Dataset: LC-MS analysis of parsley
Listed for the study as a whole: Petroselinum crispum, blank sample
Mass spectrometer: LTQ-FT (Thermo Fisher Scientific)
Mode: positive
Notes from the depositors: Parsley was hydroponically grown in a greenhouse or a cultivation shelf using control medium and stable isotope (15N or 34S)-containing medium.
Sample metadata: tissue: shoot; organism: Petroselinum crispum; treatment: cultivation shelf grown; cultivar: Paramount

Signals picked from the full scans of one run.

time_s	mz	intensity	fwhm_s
936	563.832	3.0e4	67
940	332.122	4.2e4	54
940	649.250	4.2e4	22
940	503.181	3.3e4	55
940	959.687	3.2e4	55
940	324.134	2.8e4	27
940	443.159	2.7e4	31
944	441.154	7.4e4	48
944	439.178	5.6e4	63
944	615.214	4.2e4	41
944	423.205	3.0e4	70
944	551.701	2.8e4	31
944	289.068	2.3e4	48
947	455.152	2.0e5	60
947	511.667	4.9e4	57
947	532.727	3.9e4	18
947	515.171	3.0e4	29
947	738.998	2.6e4	22
951	575.175	5.5e4	54
951	249.056	3.7e4	64
951	470.106	3.7e4	36
951	612.646	3.1e4	48
951	783.268	2.6e4	52
955	496.185	2.5e4	34
958	605.136	1.8e5	70
958	604.129	5.0e4	52
962	511.166	1.0e5	64
962	163.060	3.3e4	102
962	481.135	2.2e4	39
969	407.119	5.2e4	61
969	606.138	4.9e4	58
974	709.201	3.6e4	50
978	397.042	1.1e5	92
978	739.158	9.9e4	55
978	367.081	2.7e4	68
988	531.063	9.4e4	63
988	501.102	8.8e4	74
990	530.056	4.0e4	67
994	293.008	4.0e4	51
1001	322.969	4.0e4	40
1001	326.180	3.0e4	60
1001	321.961	2.3e4	37
1006	532.066	2.4e4	52
1021	612.646	2.5e4	119
1025	631.223	2.6e4	55
1042	338.144	2.3e4	53
1049	562.953	2.5e4	161
1049	562.072	2.4e4	142
1061	1124.114	2.2e4	16
1078	177.039	3.7e4	81
1084	571.128	4.4e4	79
1084	964.826	3.0e4	156
1084	962.244	2.8e4	41
1088	750.203	3.2e4	49
1088	516.973	2.3e4	95
1091	699.310	4.6e4	74
1091	390.175	4.3e4	69
1091	363.125	4.1e4	161
1095	295.102	5.4e4	112
1095	614.311	4.2e4	64
1095	182.081	3.7e4	53
1095	549.238	2.8e4	75
1095	524.192	2.5e4	82
1101	698.306	1.4e5	95
1101	385.133	2.8e4	73
1104	721.222	5.1e4	157
1104	341.144	2.6e4	92
1104	519.212	2.4e4	66
1113	700.284	5.2e4	153
1116	1059.373	3.1e4	108
1116	1120.616	2.2e4	72
1119	703.261	4.3e4	110
1122	386.201	4.1e4	102
1133	750.206	2.3e4	74
1143	470.222	1.5e5	63
1146	843.101	2.4e4	16
1167	337.089	2.2e4	21
1189	340.196	2.3e4	40
1201	677.225	4.8e4	19
1205	337.089	5.6e4	19
1205	316.160	2.8e4	18
1215	959.680	4.8e4	41
1218	962.245	5.8e4	16
1218	1120.604	5.5e4	31
1218	612.641	5.3e4	16
1218	561.195	5.2e4	21
1218	614.741	5.1e4	20
1218	959.666	3.9e4	32
1218	673.223	3.7e4	28
1218	560.759	3.4e4	25
1218	516.971	2.9e4	14
1218	518.837	2.8e4	25
1218	615.789	2.8e4	22
1218	520.465	2.3e4	51
1221	193.034	1.2e5	9
1221	314.144	9.7e4	15
1221	647.074	9.3e4	12
1221	230.990	8.4e4	12
1221	210.061	7.6e4	12
1221	409.019	6.6e4	9
1221	222.061	6.1e4	9
1221	335.073	5.9e4	18
1221	843.099	4.3e4	22
1221	747.085	3.6e4	25
1221	314.122	3.2e4	9
1221	520.716	2.2e4	35
1225	550.197	1.2e5	17
1225	778.107	4.3e4	11
1225	617.115	4.1e4	8
1227	571.126	1.2e5	25
1227	455.047	4.1e4	14
1227	583.127	3.9e4	18
1230	663.147	3.6e4	10
1232	794.175	2.2e4	26
1235	256.138	7.1e4	21
1235	277.068	6.9e4	17
1235	370.207	6.6e4	15
1235	447.206	6.6e4	18
1235	596.274	5.5e4	17
1235	239.112	5.5e4	21
1235	601.232	2.6e4	13
1239	617.204	6.2e4	17
1243	472.238	1.6e5	44
1250	307.083	2.3e5	23
1250	613.158	1.1e5	20
1250	477.151	8.0e4	23
1250	647.219	3.9e4	19
1250	411.129	2.9e4	16
1256	386.202	3.7e4	52
1256	584.195	3.3e4	17
1262	721.234	3.7e4	25
1265	604.127	3.0e4	18
1265	605.135	2.5e4	18
1271	402.160	2.3e5	17
1271	742.296	1.4e5	20
1271	423.089	1.1e5	17
1271	339.091	7.6e4	15
1271	763.222	7.6e4	17
1271	321.082	3.7e4	24
1271	385.135	2.8e4	12
1274	593.230	7.7e4	17
1274	967.417	4.0e4	51
1274	1120.627	3.9e4	17
1274	1124.120	3.9e4	33
1274	428.180	3.7e4	27
1274	566.266	3.0e4	48
1274	1125.872	2.6e4	27
1277	340.109	2.0e5	37
1277	444.657	1.6e5	34
1277	441.155	1.5e5	39
1277	471.112	7.3e4	42
1277	517.717	6.2e4	42
1277	340.196	5.3e4	36
1277	750.206	5.2e4	39
1277	669.256	3.4e4	37
1277	461.161	3.1e4	37
1279	678.202	1.2e5	33
1279	833.385	1.1e5	20
1279	443.652	1.0e5	34
1279	295.102	8.1e4	146
1279	338.144	7.3e4	25
1279	962.243	7.2e4	37
1279	532.228	6.5e4	24
1279	291.105	4.8e4	27
1279	1120.612	4.4e4	42
1279	612.646	4.1e4	27
1279	272.110	3.8e4	37
1279	615.226	2.6e4	27
1279	680.216	2.3e4	15
1282	307.079	2.2e5	30
1282	644.265	1.3e5	30
1282	808.028	1.3e5	24
1282	738.662	1.0e5	27
1282	741.317	8.1e4	30
1282	614.293	8.1e4	46
1282	547.206	8.1e4	24
1282	756.295	5.7e4	24
1282	341.144	3.9e4	65
1282	662.131	3.5e4	39
1282	677.019	3.5e4	24
1282	546.702	3.1e4	21
1282	566.262	3.1e4	36
1286	637.269	1.6e5	34
1286	439.178	1.6e5	34
1286	436.170	1.5e5	34
1286	286.149	1.3e5	18
1286	204.087	1.0e5	33
1286	434.223	1.0e5	34
1286	651.744	7.8e4	27
1286	231.083	7.4e4	34
1286	254.159	5.9e4	18
1286	354.174	5.5e4	21
1286	340.610	5.3e4	37
1286	967.407	4.4e4	34
1286	269.123	4.4e4	18
1286	560.321	4.3e4	42
1286	700.286	4.1e4	70
1286	250.129	3.4e4	28
1286	259.081	2.7e4	174
1289	455.152	1.6e5	34
